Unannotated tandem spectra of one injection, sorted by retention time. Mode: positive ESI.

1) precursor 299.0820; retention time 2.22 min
87.032:8 107.032:8 110.070:8
119.039:13 136.062:100 139.076:8
139.114:8 163.109:9 194.064:8
209.155:8

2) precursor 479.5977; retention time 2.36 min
81.033:12 112.048:13 136.062:100
139.081:12 152.060:40 180.071:12
216.090:27 217.091:12 332.074:16
462.736:12

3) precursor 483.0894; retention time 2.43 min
112.052:17 129.104:12 136.062:61
152.057:100 161.059:10 192.072:9
216.091:42 226.158:12 232.083:9
396.700:9

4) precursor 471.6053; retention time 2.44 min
112.052:24 136.061:95 152.056:100
153.060:18 161.065:17 215.140:22
216.091:19 330.061:28 331.068:16
348.068:26

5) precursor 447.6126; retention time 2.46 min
112.050:25 123.165:10 129.109:11
136.062:100 152.057:22 171.103:11
216.088:19 227.104:16 324.172:10
415.234:11

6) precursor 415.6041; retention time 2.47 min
90.026:16 112.051:100 112.075:18
136.062:88 152.055:18 215.143:15
216.092:25 216.138:27 269.134:16
341.096:16

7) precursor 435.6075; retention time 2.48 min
112.050:67 126.065:16 135.038:13
136.063:78 137.061:13 148.103:13
152.056:100 216.089:43 308.116:12
314.869:12

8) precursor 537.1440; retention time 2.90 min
205.017:42 223.028:70 224.031:8
241.038:100 242.041:13 259.049:29
371.081:39 372.086:9 389.091:8
391.126:7

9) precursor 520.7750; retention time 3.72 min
120.078:24 129.102:26 143.115:25
145.062:40 229.155:100 230.161:32
242.187:17 258.149:27 336.151:17
432.218:18

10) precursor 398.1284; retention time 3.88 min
102.053:8 134.057:9 189.023:24
190.024:11 207.032:100 225.044:51
248.056:10 261.127:8 266.067:25
293.697:8

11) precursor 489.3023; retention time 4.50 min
205.013:50 238.000:73 256.978:55
271.147:64 295.154:60 349.202:58
371.173:57 407.145:52 473.034:59
489.303:100

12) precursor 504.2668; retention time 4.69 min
136.081:8 154.118:9 157.079:9
341.257:9 345.818:10 387.346:9
391.342:10 452.907:8 486.257:14
504.265:100

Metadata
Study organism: Pseudomonas aeruginosa group
Mass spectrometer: maXis
Material: sputum culture in artificial CF medium
Setting: pH 5.5
Health: cystic fibrosis
Project: WinCF pH Experiments
Repository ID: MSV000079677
